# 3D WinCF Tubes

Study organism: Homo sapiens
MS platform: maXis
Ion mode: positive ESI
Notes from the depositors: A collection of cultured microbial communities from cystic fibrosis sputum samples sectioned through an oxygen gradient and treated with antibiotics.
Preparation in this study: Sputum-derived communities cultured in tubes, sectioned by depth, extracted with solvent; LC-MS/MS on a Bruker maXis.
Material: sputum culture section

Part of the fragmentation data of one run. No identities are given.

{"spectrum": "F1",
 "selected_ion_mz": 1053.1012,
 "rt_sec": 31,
 "mzs": [121.0672, 131.1166, 132.1031, 220.0382, 322.0479, 484.1089, 834.9061, 922.0059, 922.1733, 923.0159, 924.0240],
 "intensities": [5, 6, 10, 4, 6, 6, 6, 100, 4, 21, 11]}

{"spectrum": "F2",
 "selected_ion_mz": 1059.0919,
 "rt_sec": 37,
 "mzs": [103.0525, 121.0656, 122.0709, 136.0762, 138.0915, 139.0970, 220.0403, 257.9903, 291.0564, 306.0627, 322.0607, 323.0634, 698.2270, 717.3868, 922.0043, 923.0068, 924.0238],
 "intensities": [7, 72, 8, 7, 100, 13, 5, 8, 6, 5, 14, 8, 9, 9, 28, 24, 13]}

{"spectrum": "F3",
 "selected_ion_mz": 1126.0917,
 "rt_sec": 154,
 "mzs": [146.0647, 170.0619, 188.0685, 188.1234, 189.1181, 190.0779, 200.2362, 205.0979, 206.0997, 227.0779, 228.0811, 290.0867, 418.0841, 528.2715, 652.1086, 690.1767, 809.0385, 847.7404, 863.1882, 884.0159, 922.0007, 922.1678, 924.0383, 929.2743, 934.5658, 992.8810, 1053.9609, 1093.2080],
 "intensities": [11, 10, 70, 10, 18, 15, 11, 100, 35, 14, 10, 9, 10, 10, 13, 10, 10, 11, 14, 12, 18, 17, 19, 8, 10, 9, 11, 12]}

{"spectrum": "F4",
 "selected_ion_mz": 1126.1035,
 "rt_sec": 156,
 "mzs": [128.0348, 146.0627, 152.0641, 170.0569, 188.0709, 188.7713, 189.0801, 203.0223, 204.0120, 205.0971, 206.1020, 209.0771, 227.0767, 244.0493, 261.1258, 451.1400, 469.0989, 636.1622, 641.1707, 650.0500, 702.3620, 705.5317, 715.0624, 835.0734, 922.0029, 923.0106, 925.3709, 1089.0331],
 "intensities": [9, 8, 6, 6, 60, 6, 14, 7, 7, 100, 19, 5, 5, 5, 6, 5, 5, 5, 5, 6, 6, 8, 5, 6, 28, 11, 5, 5]}

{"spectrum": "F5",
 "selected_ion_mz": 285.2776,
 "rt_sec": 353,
 "mzs": [100.0733, 106.0890, 106.1054, 107.0452, 143.0010, 164.0907, 182.0988, 186.9973, 190.1418, 197.0506, 199.1237, 211.0878, 227.1243, 244.1545, 244.2570, 270.2802, 271.2829],
 "intensities": [38, 39, 48, 35, 57, 44, 64, 50, 48, 40, 39, 35, 48, 37, 39, 100, 41]}

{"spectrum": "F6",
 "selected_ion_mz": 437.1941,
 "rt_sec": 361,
 "mzs": [86.1007, 119.0806, 120.0806, 129.1055, 135.0816, 168.1001, 173.1320, 178.9660, 183.0390, 194.0569, 199.0678, 204.0686, 225.9755, 246.9769, 247.0987, 251.1398, 260.1179, 296.9455, 297.9980, 303.1225, 331.6843, 335.2162, 342.2293, 350.9369, 360.7687, 376.1411, 388.9867, 437.1933],
 "intensities": [13, 10, 10, 10, 11, 8, 7, 10, 9, 7, 12, 8, 11, 7, 9, 8, 8, 7, 8, 8, 12, 9, 9, 9, 7, 8, 9, 100]}

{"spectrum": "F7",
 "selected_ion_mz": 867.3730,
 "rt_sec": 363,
 "mzs": [136.0027, 140.0616, 162.0575, 163.0560, 168.0330, 182.0693, 197.0814, 281.1241, 301.1564, 304.8484, 340.0594, 366.1385, 370.1661, 383.2759, 384.0858, 437.1957, 453.1688, 453.9050, 454.1765, 454.2311, 455.1718, 516.7755, 577.0085, 603.4264, 614.2676, 637.2750, 691.3051, 819.2705],
 "intensities": [13, 13, 14, 11, 15, 12, 12, 12, 11, 14, 12, 16, 12, 14, 14, 12, 100, 14, 34, 17, 27, 14, 14, 13, 11, 12, 13, 12]}

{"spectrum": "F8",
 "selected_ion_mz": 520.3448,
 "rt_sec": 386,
 "mzs": [86.0961, 97.0148, 118.9635, 124.9991, 126.0027, 151.1168, 158.0864, 167.9764, 183.0659, 184.0750, 185.0763, 186.0418, 214.0267, 220.0210, 233.0008, 258.2649, 300.9047, 303.1537, 347.0410, 348.1273, 355.1874, 360.2743, 363.9245, 383.2721, 389.0220, 395.2058, 442.1035, 479.1924],
 "intensities": [18, 8, 10, 18, 13, 8, 9, 10, 9, 100, 20, 14, 8, 9, 9, 7, 8, 10, 8, 9, 11, 7, 7, 9, 10, 8, 7, 9]}

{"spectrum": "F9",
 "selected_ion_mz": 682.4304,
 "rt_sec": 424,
 "mzs": [134.0184, 184.0733, 185.0828, 209.0190, 245.0216, 245.1772, 255.1306, 264.2663, 275.9880, 293.9553, 308.0249, 310.9625, 343.3070, 346.3375, 357.1525, 374.2345, 400.9917, 467.2052, 471.2097, 494.1579, 503.3160, 518.1720, 532.8539, 537.2496, 567.4547, 619.3121, 632.3923, 679.4489],
 "intensities": [11, 100, 16, 11, 13, 14, 10, 10, 12, 14, 11, 14, 10, 13, 11, 12, 11, 13, 11, 13, 10, 11, 10, 10, 10, 12, 15, 19]}

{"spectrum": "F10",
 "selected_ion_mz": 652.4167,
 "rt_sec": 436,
 "mzs": [105.0698, 140.9995, 147.0177, 171.0692, 184.0744, 184.2323, 187.0871, 205.1975, 288.2040, 289.1700, 317.2090, 319.1948, 351.8087, 352.2488, 355.0974, 404.1912, 409.3589, 411.3199, 459.2271, 477.2492, 477.3447, 478.3702, 509.3868, 526.2769, 549.3295, 560.2480, 649.4413, 652.4244],
 "intensities": [11, 11, 14, 12, 100, 10, 15, 11, 10, 11, 14, 11, 14, 11, 15, 12, 13, 11, 12, 11, 14, 16, 11, 12, 10, 12, 12, 15]}

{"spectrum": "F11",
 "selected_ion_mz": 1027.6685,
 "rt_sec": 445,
 "mzs": [104.1083, 166.0626, 170.0050, 211.1314, 341.1932, 344.3583, 349.3227, 416.6914, 482.3219, 487.2800, 487.3335, 492.2784, 524.3630, 546.3555, 546.4589, 547.3556, 547.4445, 548.3816, 564.3680, 583.3099, 677.2867, 681.2811, 710.4239, 772.7546, 818.9127, 823.6580, 882.5159, 1024.6602],
 "intensities": [11, 6, 8, 6, 6, 7, 6, 6, 6, 6, 6, 7, 13, 100, 6, 36, 9, 6, 8, 7, 6, 8, 7, 7, 6, 6, 6, 6]}

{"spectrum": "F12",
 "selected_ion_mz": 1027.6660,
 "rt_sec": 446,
 "mzs": [104.1062, 104.1204, 105.1065, 165.0650, 184.0758, 320.2184, 347.0747, 386.2940, 477.2275, 487.2786, 488.2685, 488.2992, 513.2660, 524.3657, 544.2212, 546.2728, 546.3484, 546.4958, 547.3577, 548.3544, 548.3704, 549.3668, 579.4178, 604.3025, 643.5380, 686.4115, 783.5651, 901.1555],
 "intensities": [32, 13, 10, 9, 11, 9, 8, 9, 11, 16, 9, 11, 9, 20, 8, 8, 100, 10, 52, 17, 14, 8, 10, 9, 9, 12, 9, 11]}

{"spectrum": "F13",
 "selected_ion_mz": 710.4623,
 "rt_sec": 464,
 "mzs": [135.9055, 184.0741, 185.0739, 186.0771, 244.1362, 249.2597, 266.2516, 268.0516, 306.9417, 329.1083, 339.0378, 341.3219, 353.3394, 375.9988, 383.2451, 428.9698, 442.1080, 449.2926, 508.1408, 512.4156, 554.8085, 592.5305, 603.5214, 611.4485, 649.3406, 660.4261, 661.4364, 708.4315],
 "intensities": [10, 100, 15, 7, 10, 9, 7, 7, 10, 8, 10, 9, 8, 7, 8, 10, 7, 8, 9, 11, 8, 9, 9, 7, 8, 10, 21, 12]}

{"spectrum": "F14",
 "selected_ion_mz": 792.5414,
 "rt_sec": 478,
 "mzs": [104.1083, 106.9857, 126.0563, 155.0158, 155.1114, 181.1720, 184.0738, 185.0764, 186.0798, 195.0107, 265.2534, 320.2576, 329.2380, 338.2704, 353.2820, 447.3184, 493.3922, 494.3961, 537.4075, 604.5572, 605.5527, 606.5532, 607.5585, 633.5101, 649.5108, 741.4483, 789.6204, 790.5607],
 "intensities": [7, 7, 8, 7, 8, 7, 100, 23, 15, 8, 6, 7, 7, 7, 8, 6, 7, 8, 7, 8, 21, 17, 8, 11, 12, 7, 8, 6]}

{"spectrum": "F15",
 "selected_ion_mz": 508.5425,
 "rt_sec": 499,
 "mzs": [102.0922, 125.1294, 130.0964, 138.0596, 149.0201, 152.0859, 162.0852, 184.0771, 196.2171, 199.0568, 201.0751, 204.9810, 213.0650, 223.1306, 239.9885, 256.2595, 270.3145, 285.2988, 326.2866, 332.2599, 334.3066, 380.2268, 386.1335, 423.3411, 438.3120, 451.3338, 505.4316, 508.5443],
 "intensities": [8, 8, 10, 10, 8, 10, 8, 15, 7, 9, 7, 10, 8, 11, 8, 14, 11, 8, 7, 8, 7, 10, 10, 7, 7, 22, 9, 100]}

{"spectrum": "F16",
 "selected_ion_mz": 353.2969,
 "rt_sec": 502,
 "mzs": [77.9941, 86.0979, 96.0792, 99.0815, 113.0800, 143.0058, 143.0819, 143.1152, 158.9599, 163.0967, 167.1453, 184.0749, 185.1508, 187.1469, 205.0296, 230.1452, 244.1640, 246.1248, 252.1204, 256.1194, 264.2682, 265.2695, 267.2513, 280.2649, 284.1552, 313.2914, 324.3293, 351.1566],
 "intensities": [9, 11, 9, 10, 11, 6, 7, 8, 6, 7, 8, 100, 8, 6, 10, 7, 8, 7, 8, 9, 15, 6, 7, 8, 8, 9, 7, 7]}

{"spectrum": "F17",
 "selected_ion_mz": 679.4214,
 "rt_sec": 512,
 "mzs": [79.8839, 123.1231, 124.9962, 130.9095, 152.0101, 184.0736, 185.0809, 188.1490, 258.2042, 264.2763, 267.1247, 283.0472, 302.7281, 325.2090, 339.2256, 369.1229, 377.3140, 378.1601, 416.9997, 433.2002, 478.3224, 479.3272, 509.5259, 519.5109, 536.5119, 537.5173, 553.3576, 679.4190],
 "intensities": [6, 8, 5, 7, 7, 100, 8, 8, 6, 12, 6, 7, 7, 9, 6, 7, 7, 8, 7, 6, 6, 5, 7, 6, 7, 6, 6, 23]}

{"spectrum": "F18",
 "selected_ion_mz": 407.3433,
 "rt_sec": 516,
 "mzs": [58.0209, 69.0596, 81.0859, 111.9667, 125.0008, 127.1097, 133.1181, 166.0600, 182.0850, 183.0880, 184.0732, 195.0934, 195.1773, 209.1057, 222.1343, 224.1237, 224.9011, 245.2306, 251.1556, 264.2663, 265.2695, 295.1909, 297.1477, 314.1118, 333.7330, 333.7911, 348.9215, 407.3437],
 "intensities": [3, 3, 3, 3, 2, 3, 3, 6, 6, 5, 21, 5, 2, 3, 3, 3, 3, 3, 3, 11, 4, 3, 4, 3, 3, 3, 2, 100]}

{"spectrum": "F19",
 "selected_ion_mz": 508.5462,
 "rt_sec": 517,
 "mzs": [86.1054, 116.1039, 143.1487, 155.0125, 184.0706, 185.0834, 213.9396, 214.2101, 247.2458, 250.1738, 254.9979, 256.2597, 270.3150, 282.3122, 283.3051, 284.2972, 334.2418, 415.1713, 425.4696, 448.2904, 451.3470, 465.1332, 468.3501, 492.5345, 493.5491, 496.9072, 505.3084, 508.5470],
 "intensities": [7, 5, 8, 7, 7, 5, 7, 5, 5, 5, 6, 10, 7, 6, 6, 10, 5, 6, 5, 5, 6, 8, 6, 5, 6, 5, 7, 100]}

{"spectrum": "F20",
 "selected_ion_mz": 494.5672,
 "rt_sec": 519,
 "mzs": [86.0980, 95.0532, 135.0055, 137.0922, 141.9927, 148.0730, 152.1156, 162.0551, 162.0931, 181.0250, 184.0757, 185.0752, 222.1581, 270.2856, 307.1124, 308.1130, 312.1176, 315.1945, 328.2290, 372.3114, 383.2569, 388.2307, 422.8331, 426.3146, 435.2634, 449.2420, 492.4021, 494.5666],
 "intensities": [9, 9, 8, 11, 10, 10, 10, 13, 10, 12, 17, 8, 9, 8, 9, 9, 11, 8, 10, 9, 9, 9, 11, 9, 9, 11, 10, 100]}

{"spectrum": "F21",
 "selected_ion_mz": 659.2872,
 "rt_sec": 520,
 "mzs": [124.0866, 125.0006, 133.0835, 163.1474, 184.0745, 185.0831, 190.0624, 208.0004, 231.2562, 240.9689, 245.0189, 264.2651, 270.9131, 282.2818, 309.1953, 352.2562, 378.3069, 394.1118, 395.0849, 455.3376, 471.1974, 517.3903, 521.4087, 528.1892, 582.2531, 583.2488, 607.3897, 659.2867],
 "intensities": [11, 12, 10, 11, 18, 7, 10, 11, 7, 9, 11, 7, 8, 18, 11, 9, 10, 9, 12, 9, 7, 7, 10, 8, 16, 16, 9, 100]}

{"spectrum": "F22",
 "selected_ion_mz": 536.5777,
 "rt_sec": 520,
 "mzs": [103.0380, 113.1392, 134.1061, 153.1297, 159.0727, 184.1999, 187.0463, 195.1300, 197.0786, 229.1450, 248.0652, 256.2657, 264.2711, 282.2804, 284.2900, 310.2307, 311.0646, 318.2082, 335.2379, 341.3693, 366.3668, 378.0247, 397.3760, 478.3354, 478.3745, 519.3636, 534.6505, 536.5754],
 "intensities": [8, 12, 8, 10, 7, 8, 8, 12, 9, 9, 9, 8, 13, 18, 8, 8, 8, 7, 8, 8, 9, 8, 13, 9, 9, 8, 9, 100]}

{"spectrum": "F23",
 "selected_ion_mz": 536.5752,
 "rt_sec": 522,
 "mzs": [97.1165, 127.1522, 166.1008, 184.0730, 191.1739, 216.0904, 240.1026, 246.0997, 256.2625, 283.2803, 284.3029, 285.2991, 296.3291, 330.3387, 335.2960, 341.3361, 347.7526, 397.3677, 398.3713, 420.2246, 425.3993, 444.3338, 458.2477, 462.3760, 494.5342, 522.5212, 534.4388, 536.5701],
 "intensities": [15, 11, 11, 11, 13, 10, 10, 13, 11, 10, 11, 11, 12, 10, 10, 12, 12, 36, 16, 10, 10, 9, 9, 11, 12, 12, 11, 100]}

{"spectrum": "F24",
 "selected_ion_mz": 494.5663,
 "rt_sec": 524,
 "mzs": [85.1028, 107.0822, 121.0758, 137.0594, 143.0414, 162.0548, 184.0729, 217.0732, 239.1700, 242.2489, 242.2789, 256.2623, 258.1113, 281.0472, 300.3116, 307.1675, 321.2219, 328.7652, 362.2498, 362.3104, 399.7788, 423.1879, 435.2791, 438.2286, 459.3800, 462.4484, 489.0237, 494.5651],
 "intensities": [8, 11, 11, 7, 8, 8, 9, 9, 8, 13, 9, 7, 7, 7, 9, 14, 8, 8, 10, 10, 10, 8, 8, 11, 10, 8, 7, 100]}

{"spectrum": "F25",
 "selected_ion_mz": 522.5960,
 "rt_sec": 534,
 "mzs": [74.9469, 89.0649, 143.0508, 145.1387, 163.1168, 164.0957, 184.0749, 204.0967, 215.1591, 270.3242, 277.1947, 285.1375, 297.2603, 299.3133, 305.2264, 320.2570, 341.2954, 381.2273, 409.3101, 416.3092, 428.3312, 442.1823, 449.3210, 490.4620, 492.5377, 520.4235, 520.5777, 522.5993],
 "intensities": [5, 6, 6, 8, 7, 6, 5, 6, 6, 7, 8, 5, 7, 8, 6, 6, 7, 7, 5, 5, 6, 5, 6, 8, 6, 6, 6, 100]}

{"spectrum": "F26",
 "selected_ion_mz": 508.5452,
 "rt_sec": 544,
 "mzs": [51.9558, 86.0611, 95.0881, 109.1036, 114.0902, 132.1041, 153.0683, 168.0641, 184.0763, 199.0623, 207.8945, 222.0662, 227.8921, 239.2934, 246.9270, 256.2615, 257.2639, 284.2981, 285.2925, 321.2047, 331.7170, 338.0209, 356.9167, 402.1039, 438.1545, 448.3449, 495.3971, 508.5463],
 "intensities": [3, 4, 5, 3, 3, 4, 4, 3, 4, 3, 3, 4, 3, 4, 3, 5, 5, 9, 4, 4, 3, 3, 3, 3, 3, 3, 3, 100]}

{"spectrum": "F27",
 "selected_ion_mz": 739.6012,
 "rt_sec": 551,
 "mzs": [86.0960, 155.0098, 164.0077, 184.0733, 185.0781, 186.0817, 249.2563, 308.2470, 333.2681, 381.2979, 382.2990, 385.2387, 461.3210, 556.5087, 558.4843, 559.4973, 575.5076, 599.4976, 600.4990, 601.5214, 603.5290, 680.4973, 681.5087, 682.4736, 682.5576, 683.4787, 684.5015, 735.5663],
 "intensities": [5, 6, 10, 100, 30, 7, 6, 6, 5, 41, 11, 12, 5, 5, 6, 6, 7, 11, 7, 15, 11, 7, 5, 15, 5, 7, 7, 6]}

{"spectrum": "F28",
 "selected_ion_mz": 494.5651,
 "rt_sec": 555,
 "mzs": [101.9574, 102.0919, 109.1015, 133.0471, 134.0924, 140.0688, 161.8148, 181.0731, 182.0936, 184.0734, 198.0567, 208.1038, 212.2305, 216.0439, 242.2509, 242.2895, 256.2699, 270.2823, 346.9305, 348.3501, 354.8168, 377.2988, 391.3114, 395.3444, 405.6514, 450.3170, 492.5564, 494.5659],
 "intensities": [5, 5, 5, 4, 5, 5, 3, 5, 4, 7, 4, 6, 3, 4, 5, 8, 4, 4, 5, 4, 4, 4, 4, 4, 4, 4, 4, 100]}

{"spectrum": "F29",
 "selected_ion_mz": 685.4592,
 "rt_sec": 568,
 "mzs": [52.0218, 69.9214, 80.9464, 124.1200, 132.1041, 166.1293, 184.0704, 208.1239, 253.1823, 259.1572, 277.2252, 325.2754, 336.2108, 339.2936, 354.2854, 369.3562, 375.2537, 381.2786, 389.1674, 425.8920, 436.3548, 469.3831, 529.0856, 573.4811, 586.4638, 647.4931, 669.5905, 685.4585],
 "intensities": [14, 12, 10, 14, 11, 12, 13, 11, 13, 13, 12, 11, 13, 22, 12, 10, 17, 15, 13, 12, 11, 13, 13, 11, 11, 11, 12, 100]}

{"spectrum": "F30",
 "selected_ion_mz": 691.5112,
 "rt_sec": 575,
 "mzs": [109.1039, 111.1185, 170.2018, 173.1345, 184.0762, 185.1344, 209.0768, 227.1340, 241.1973, 308.3010, 326.2723, 339.3004, 352.2188, 359.1656, 409.2617, 484.3753, 508.5569, 520.3831, 549.5132, 551.5009, 573.3694, 620.4017, 645.4603, 688.2090, 688.4664, 689.5034, 689.6490, 691.5078],
 "intensities": [11, 10, 9, 8, 33, 8, 19, 9, 8, 8, 8, 9, 8, 9, 13, 10, 8, 10, 9, 9, 10, 8, 8, 9, 9, 29, 9, 100]}

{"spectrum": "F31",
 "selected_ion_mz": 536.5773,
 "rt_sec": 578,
 "mzs": [79.0670, 121.1023, 147.0757, 149.1319, 167.0863, 176.0660, 184.2082, 193.0891, 234.2923, 235.1084, 264.2700, 268.1688, 270.3281, 272.9457, 282.2796, 283.2113, 284.2925, 285.2991, 312.3178, 365.3634, 402.3592, 415.1968, 429.9547, 495.5433, 520.6016, 534.3816, 534.5591, 536.5772],
 "intensities": [7, 6, 6, 5, 5, 5, 5, 6, 5, 5, 10, 5, 5, 5, 8, 5, 21, 8, 5, 5, 6, 5, 5, 5, 6, 11, 6, 100]}

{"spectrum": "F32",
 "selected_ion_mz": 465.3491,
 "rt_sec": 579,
 "mzs": [93.0712, 150.0557, 173.0274, 173.0980, 179.1841, 182.0882, 185.0778, 214.2468, 221.1251, 237.1395, 242.2881, 243.2796, 264.2668, 293.3052, 326.3065, 330.2450, 368.3578, 376.0023, 377.2947, 377.8819, 378.2927, 405.2909, 406.2899, 406.3682, 407.3024, 423.1925, 423.3051, 465.3447],
 "intensities": [15, 17, 12, 17, 12, 13, 15, 14, 12, 14, 14, 13, 13, 12, 16, 12, 20, 13, 100, 12, 28, 59, 22, 13, 21, 14, 12, 12]}

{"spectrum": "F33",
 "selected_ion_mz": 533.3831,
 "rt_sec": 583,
 "mzs": [133.0999, 149.0179, 177.1122, 207.0070, 216.1171, 264.2667, 268.3023, 270.3183, 279.1615, 282.2822, 284.2926, 293.1830, 315.1664, 340.3202, 341.9724, 349.9622, 361.2767, 362.1599, 366.3787, 377.2818, 489.3589, 518.9023, 529.7626, 530.5248, 531.3712, 531.5296, 531.5828, 533.3800],
 "intensities": [13, 10, 10, 10, 8, 16, 8, 10, 13, 8, 27, 8, 8, 9, 8, 9, 11, 10, 10, 10, 8, 10, 9, 14, 16, 9, 8, 100]}

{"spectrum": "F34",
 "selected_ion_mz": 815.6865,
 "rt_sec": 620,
 "mzs": [111.0475, 120.9668, 146.9829, 149.1296, 164.0122, 178.1720, 184.0740, 185.0771, 186.0774, 228.2256, 250.2495, 264.2711, 265.2666, 288.2686, 412.3816, 604.6099, 616.6036, 617.6070, 618.5181, 628.5484, 633.5804, 634.6141, 635.6169, 673.6115, 675.5401, 752.5354, 780.5360, 811.6009],
 "intensities": [4, 5, 6, 4, 7, 4, 100, 13, 3, 4, 4, 12, 12, 3, 3, 7, 12, 6, 4, 6, 5, 9, 6, 5, 3, 5, 4, 4]}

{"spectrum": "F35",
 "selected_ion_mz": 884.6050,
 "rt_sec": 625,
 "mzs": [124.0887, 132.1039, 157.1031, 184.0767, 254.1887, 283.0161, 284.0344, 287.9946, 305.9822, 307.9868, 327.2245, 373.1436, 437.2639, 499.3953, 507.4008, 589.4955, 592.4811, 596.5524, 667.4461, 734.8478, 747.5167, 808.5518, 852.6898, 864.7067, 867.4329, 880.6539, 881.7031, 884.6084],
 "intensities": [10, 9, 11, 17, 13, 27, 11, 9, 25, 10, 9, 9, 9, 13, 9, 13, 10, 12, 9, 12, 11, 9, 10, 10, 10, 10, 10, 100]}

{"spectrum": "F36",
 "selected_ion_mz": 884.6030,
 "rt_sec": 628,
 "mzs": [125.0761, 146.9815, 167.1452, 184.0757, 208.0032, 215.1797, 220.8885, 259.2112, 260.2043, 283.0265, 298.0287, 302.2857, 305.9828, 306.9837, 333.2063, 430.1170, 589.4176, 606.5374, 617.5086, 618.5364, 627.4651, 756.5496, 774.6116, 847.5317, 881.4524, 882.5122, 882.7040, 884.6033],
 "intensities": [9, 9, 9, 21, 8, 8, 8, 10, 9, 18, 12, 10, 55, 9, 11, 9, 8, 9, 13, 8, 8, 8, 8, 8, 9, 10, 8, 100]}

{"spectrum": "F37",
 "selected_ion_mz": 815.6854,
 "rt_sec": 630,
 "mzs": [86.0972, 104.1104, 107.0907, 184.0748, 184.1035, 185.0721, 207.9979, 216.0675, 252.2702, 264.2668, 265.2757, 278.1197, 282.2827, 341.2989, 465.3438, 561.3928, 616.6028, 617.6003, 629.5516, 633.6009, 634.6133, 635.6244, 675.6092, 797.6709, 812.6127, 812.7057, 813.5443, 813.6028],
 "intensities": [6, 4, 4, 100, 5, 7, 8, 4, 9, 34, 7, 5, 14, 4, 4, 4, 21, 8, 5, 6, 11, 5, 6, 6, 8, 5, 5, 5]}

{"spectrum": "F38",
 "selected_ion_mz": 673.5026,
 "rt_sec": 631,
 "mzs": [123.0946, 123.1188, 124.0934, 142.1231, 155.1784, 251.2283, 281.1345, 295.1127, 303.2752, 321.2512, 335.0492, 335.2222, 390.4195, 476.2732, 487.3208, 545.3790, 546.3777, 549.0507, 554.4718, 583.4097, 586.5411, 629.7261, 669.5020, 669.8017, 669.9921, 671.4906, 671.5713, 673.5002],
 "intensities": [10, 13, 16, 14, 10, 10, 10, 10, 9, 12, 11, 19, 10, 9, 11, 10, 11, 10, 11, 13, 10, 10, 9, 13, 9, 31, 11, 100]}

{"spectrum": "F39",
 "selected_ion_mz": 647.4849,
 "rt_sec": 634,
 "mzs": [112.0906, 116.1314, 133.0857, 157.0880, 178.1369, 184.0717, 195.1075, 211.0645, 243.1737, 251.1299, 260.1655, 262.2494, 263.2816, 264.2688, 281.2903, 294.2791, 333.2024, 334.2317, 335.2174, 336.2178, 337.2312, 364.1819, 391.2433, 513.2065, 547.3967, 645.4674, 645.6195, 647.4827],
 "intensities": [7, 7, 9, 5, 5, 7, 5, 5, 5, 6, 6, 8, 7, 23, 5, 5, 5, 5, 15, 5, 5, 7, 8, 5, 5, 38, 7, 100]}

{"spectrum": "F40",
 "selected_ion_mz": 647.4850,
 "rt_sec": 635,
 "mzs": [101.0709, 102.0657, 103.0783, 184.0760, 215.1943, 250.2521, 262.2549, 264.2719, 274.2013, 278.8489, 313.2719, 315.2752, 333.2062, 335.2227, 380.1455, 391.2523, 392.2552, 496.2907, 537.9832, 545.3947, 604.5709, 631.9766, 632.5615, 644.5254, 644.7737, 645.4713, 645.5799, 647.4864],
 "intensities": [7, 7, 6, 13, 6, 6, 13, 17, 7, 7, 10, 9, 12, 12, 6, 21, 10, 7, 8, 6, 6, 6, 6, 7, 7, 70, 6, 100]}

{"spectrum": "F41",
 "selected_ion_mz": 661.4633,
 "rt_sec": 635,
 "mzs": [123.1186, 124.0916, 127.0872, 133.0859, 150.0410, 151.1094, 162.9951, 184.0766, 195.0979, 197.1315, 224.2426, 235.2178, 251.0483, 264.3087, 265.2888, 281.2940, 291.1540, 331.2968, 405.2295, 405.2907, 406.2248, 420.2327, 467.3717, 489.3544, 621.0752, 658.5085, 658.6180, 661.4640],
 "intensities": [10, 8, 8, 9, 8, 8, 9, 11, 13, 8, 8, 9, 8, 11, 9, 8, 9, 9, 9, 9, 9, 9, 15, 25, 9, 8, 12, 100]}

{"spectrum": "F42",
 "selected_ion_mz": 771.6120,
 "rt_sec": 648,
 "mzs": [112.0848, 120.9635, 150.1072, 164.0116, 171.1165, 183.1013, 184.0760, 185.0714, 198.0867, 223.0928, 240.2327, 240.2789, 256.2315, 274.8543, 342.3191, 359.7698, 469.3882, 627.5386, 628.5327, 629.5652, 633.4988, 643.5399, 708.6569, 710.4573, 768.5699, 769.6014, 769.6752, 771.6134],
 "intensities": [10, 17, 10, 18, 12, 10, 100, 9, 10, 9, 10, 10, 10, 11, 12, 13, 18, 61, 25, 9, 9, 14, 9, 10, 19, 11, 9, 50]}

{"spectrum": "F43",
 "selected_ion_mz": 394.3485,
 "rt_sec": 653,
 "mzs": [82.0716, 94.0673, 109.1015, 113.0843, 120.0784, 122.0974, 124.0999, 151.1071, 169.0894, 173.0771, 181.0650, 205.1178, 231.2563, 237.1304, 243.1308, 265.1631, 274.1324, 281.3076, 298.1388, 298.6985, 307.3177, 313.1789, 332.1913, 336.2287, 392.2318, 392.3752, 392.4012, 394.3477],
 "intensities": [12, 11, 9, 15, 11, 13, 11, 9, 14, 12, 14, 11, 9, 11, 9, 9, 15, 11, 9, 9, 10, 10, 9, 9, 12, 10, 18, 100]}

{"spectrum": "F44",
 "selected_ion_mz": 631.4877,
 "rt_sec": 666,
 "mzs": [108.0925, 120.0891, 134.0208, 146.9862, 151.9339, 152.1251, 176.0630, 177.1117, 243.1987, 264.2746, 266.2057, 281.0538, 291.1901, 294.2111, 301.2734, 311.2694, 375.2415, 376.2524, 414.2798, 415.2312, 451.2911, 568.5807, 611.5358, 628.6126, 629.4763, 629.5262, 629.5828, 631.4844],
 "intensities": [17, 22, 17, 19, 18, 19, 20, 16, 17, 36, 15, 16, 27, 16, 16, 16, 17, 18, 16, 19, 20, 16, 16, 21, 100, 56, 27, 59]}

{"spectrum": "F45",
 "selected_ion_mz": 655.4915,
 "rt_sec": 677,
 "mzs": [111.1229, 121.1068, 177.1150, 181.1456, 183.1550, 265.2733, 277.1825, 308.2425, 317.2047, 318.2209, 321.1980, 322.7853, 337.2580, 339.1956, 341.2929, 349.0670, 369.3605, 397.1968, 399.2000, 421.4226, 521.3962, 571.5602, 571.7884, 581.2479, 588.5357, 589.5398, 653.6013, 655.4910],
 "intensities": [7, 5, 6, 6, 5, 6, 5, 6, 6, 5, 6, 6, 6, 5, 5, 8, 5, 6, 7, 8, 6, 5, 6, 7, 6, 7, 6, 100]}

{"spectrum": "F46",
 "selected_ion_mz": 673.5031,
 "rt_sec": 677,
 "mzs": [104.0050, 177.0700, 203.1132, 235.0904, 235.2093, 263.9604, 284.2731, 290.2228, 293.2105, 313.0493, 321.2906, 333.1818, 333.2150, 339.1297, 339.2835, 341.3038, 365.1928, 383.2262, 384.3087, 419.3134, 474.4879, 546.3204, 605.4917, 626.9562, 670.5934, 671.4761, 671.5577, 673.4994],
 "intensities": [8, 7, 10, 10, 11, 9, 7, 9, 10, 12, 8, 9, 10, 7, 7, 9, 9, 7, 7, 8, 7, 7, 8, 7, 8, 8, 11, 100]}

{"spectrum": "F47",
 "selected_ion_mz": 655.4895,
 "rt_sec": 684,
 "mzs": [90.9773, 147.0175, 163.1497, 221.0804, 226.9503, 233.0307, 239.1699, 253.2101, 255.2068, 265.0457, 277.2098, 282.2747, 311.2325, 311.3026, 317.1731, 317.2078, 317.2581, 319.1871, 335.0373, 347.3445, 373.2372, 386.3676, 519.4081, 522.5615, 588.5486, 610.5331, 652.5950, 655.4858],
 "intensities": [6, 7, 6, 6, 10, 8, 6, 7, 9, 6, 6, 7, 6, 7, 9, 19, 8, 6, 7, 6, 15, 6, 6, 8, 7, 6, 6, 100]}

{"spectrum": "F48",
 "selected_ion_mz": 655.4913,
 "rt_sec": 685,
 "mzs": [80.9499, 87.0801, 135.1186, 158.9637, 175.1440, 225.0717, 226.9538, 243.2114, 243.2393, 268.1621, 278.2155, 279.2343, 316.2964, 317.2076, 318.2154, 337.2693, 342.3127, 356.9242, 373.2341, 375.8020, 383.8562, 422.4160, 503.4821, 533.4150, 561.7596, 608.4291, 652.5354, 655.4901],
 "intensities": [5, 4, 5, 5, 4, 5, 5, 4, 5, 4, 4, 5, 4, 6, 8, 4, 4, 4, 6, 5, 4, 4, 5, 4, 4, 4, 4, 100]}

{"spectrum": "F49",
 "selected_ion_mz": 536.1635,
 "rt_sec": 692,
 "mzs": [147.0697, 149.0478, 191.0171, 192.1122, 239.0965, 253.2672, 264.2342, 264.2693, 281.0522, 281.2928, 282.0508, 282.2789, 289.1155, 294.3271, 297.0856, 299.0621, 299.3024, 300.0651, 301.0594, 359.0288, 415.0399, 416.0326, 417.0322, 492.5479, 503.1093, 504.1056, 520.5170, 534.5608],
 "intensities": [18, 39, 17, 16, 25, 16, 21, 56, 31, 40, 28, 47, 17, 18, 16, 100, 26, 26, 27, 16, 23, 15, 21, 28, 23, 32, 16, 28]}

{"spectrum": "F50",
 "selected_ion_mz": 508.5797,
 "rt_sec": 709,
 "mzs": [55.9457, 119.0831, 143.0846, 163.0539, 176.0637, 221.0694, 226.2570, 229.2389, 240.2696, 247.1337, 254.2855, 256.2666, 257.2666, 258.2788, 269.7699, 282.3126, 320.2760, 381.3355, 409.4242, 419.3153, 447.3029, 454.4992, 465.3047, 470.3799, 492.5232, 492.5425, 506.5713, 508.5830],
 "intensities": [10, 12, 8, 8, 8, 9, 11, 8, 9, 8, 8, 19, 8, 8, 11, 18, 10, 9, 9, 16, 13, 9, 9, 9, 15, 10, 12, 100]}

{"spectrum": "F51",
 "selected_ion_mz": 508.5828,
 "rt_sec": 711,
 "mzs": [100.1112, 104.9722, 151.0828, 217.8476, 254.2816, 256.2584, 258.2812, 258.3036, 268.2940, 282.3173, 285.3061, 287.1794, 322.3584, 324.8920, 339.1478, 343.1350, 379.9564, 401.6978, 425.0844, 447.3060, 464.5128, 467.4086, 469.3900, 478.5404, 492.5498, 506.5330, 506.5599, 508.5866],
 "intensities": [11, 14, 15, 11, 12, 14, 14, 11, 12, 19, 13, 18, 12, 14, 10, 12, 11, 13, 11, 11, 12, 11, 16, 15, 16, 13, 13, 100]}
